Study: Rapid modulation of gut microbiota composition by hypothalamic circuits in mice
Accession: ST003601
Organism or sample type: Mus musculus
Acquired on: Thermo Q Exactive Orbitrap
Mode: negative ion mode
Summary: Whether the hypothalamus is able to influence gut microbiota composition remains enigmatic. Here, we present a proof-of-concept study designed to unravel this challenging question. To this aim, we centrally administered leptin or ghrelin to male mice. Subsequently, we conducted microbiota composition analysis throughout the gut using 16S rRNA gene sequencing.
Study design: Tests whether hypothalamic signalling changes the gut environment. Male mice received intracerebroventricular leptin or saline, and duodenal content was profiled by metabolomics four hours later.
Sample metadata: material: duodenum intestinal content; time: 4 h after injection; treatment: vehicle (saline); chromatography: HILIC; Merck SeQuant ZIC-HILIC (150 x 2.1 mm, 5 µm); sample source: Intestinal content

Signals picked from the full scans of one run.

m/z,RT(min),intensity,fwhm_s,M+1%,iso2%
73.971,7.48,5.0e4,23,-,-
164.052,7.48,5.0e4,16,-,-
114.021,7.48,4.6e4,55,-,-
191.995,7.48,4.4e4,23,-,-
62.985,7.48,2.4e4,19,-,-
85.030,7.54,3.0e5,45,-,-
182.983,7.54,2.4e5,46,-,-
188.057,7.54,1.0e5,26,-,-
137.026,7.54,5.5e4,26,-,-
164.048,7.54,3.6e4,29,-,-
225.008,7.59,6.9e5,16,-,-
277.065,7.59,5.4e5,16,-,-
187.039,7.59,3.0e5,10,-,-
318.963,7.59,2.8e5,32,-,-
213.008,7.59,1.9e5,16,-,-
214.057,7.59,1.9e5,23,-,-
340.224,7.59,1.6e5,19,-,-
130.931,7.59,1.4e5,39,-,-
154.016,7.59,1.3e5,42,-,-
413.277,7.59,1.3e5,16,-,-
207.995,7.59,1.2e5,29,-,-
185.023,7.59,1.0e5,19,-,-
61.986,7.59,1.0e5,32,-,-
222.027,7.59,8.0e4,19,-,-
137.037,7.59,7.0e4,39,-,-
126.021,7.59,5.6e4,29,-,-
94.005,7.59,4.8e4,32,-,-
714.510,7.59,3.4e4,29,-,-
325.041,7.64,7.2e5,23,13,-
236.005,7.64,7.2e5,32,-,-
86.000,7.64,6.6e5,58,-,-
498.289,7.64,6.4e5,13,37,-
135.972,7.64,4.9e5,55,-,-
261.128,7.64,4.0e5,16,-,-
208.986,7.64,3.2e5,39,-,-
305.013,7.64,2.8e5,32,-,-
169.052,7.64,2.8e5,55,-,-
210.984,7.64,2.2e5,62,-,-
320.960,7.64,1.9e5,36,-,-
133.011,7.64,1.8e5,45,-,-
150.999,7.64,1.7e5,68,-,-
297.046,7.64,1.7e5,26,-,-
144.993,7.64,7.3e4,55,-,-
187.099,7.64,7.3e4,55,-,-
162.984,7.64,6.9e4,62,-,-
327.233,7.64,6.7e4,49,-,-
116.909,7.64,6.1e4,45,-,-
242.052,7.64,6.0e4,13,-,-
138.861,7.64,5.5e4,29,-,-
106.024,7.64,5.5e4,39,-,-
221.002,7.64,4.3e4,29,-,-
134.866,7.70,7.7e5,32,-,-
660.343,7.70,6.9e5,10,-,-
136.864,7.70,3.8e5,32,-,-
87.009,7.70,3.5e5,42,-,-
96.010,7.70,1.5e5,49,-,-
83.014,7.70,7.9e4,49,-,-
724.486,7.70,7.9e4,16,-,-
100.005,7.70,7.6e4,42,-,-
156.006,7.70,7.3e4,49,-,-
178.052,7.70,6.1e4,32,-,-
211.029,7.70,4.9e4,19,-,-
281.051,7.75,3.7e5,36,-,-
295.609,7.75,2.8e5,16,-,-
192.035,7.75,2.6e5,29,-,-
239.077,7.75,9.1e4,19,-,-
96.961,7.75,7.6e4,49,-,-
118.006,7.75,6.5e4,58,-,-
124.016,7.75,5.4e4,52,-,-
88.005,7.75,4.8e4,45,-,-
112.991,7.75,4.5e4,32,-,-
302.968,7.80,6.3e5,16,-,-
367.052,7.80,5.5e5,13,-,-
690.320,7.80,5.5e5,13,43,-
304.965,7.80,5.4e5,19,-,-
599.320,7.80,5.1e5,10,-,-
276.036,7.80,1.9e5,19,-,-
338.927,7.80,1.6e5,16,-,-
467.299,7.80,1.4e5,19,-,-
127.016,7.80,1.3e5,32,-,-
597.303,7.80,1.2e5,13,-,-
183.005,7.80,1.0e5,52,-,-
127.005,7.80,9.7e4,29,-,-
126.032,7.80,8.9e4,55,-,-
84.991,7.80,6.9e4,52,-,-
166.016,7.80,6.7e4,36,-,-
126.906,7.80,6.7e4,45,-,-
375.275,7.80,6.2e4,59,-,-
68.996,7.86,6.1e5,16,-,-
132.993,7.86,5.7e5,62,-,-
433.245,7.86,3.5e5,10,-,-
220.083,7.86,2.8e5,23,-,-
182.981,7.86,2.3e5,58,-,-
311.062,7.86,1.8e5,13,-,-
496.273,7.86,1.5e5,19,-,-
273.020,7.86,1.4e5,55,-,-
139.005,7.86,9.4e4,36,-,-
121.006,7.86,8.0e4,55,-,-
113.001,7.86,7.5e4,55,-,-
255.233,7.86,7.5e4,39,-,-
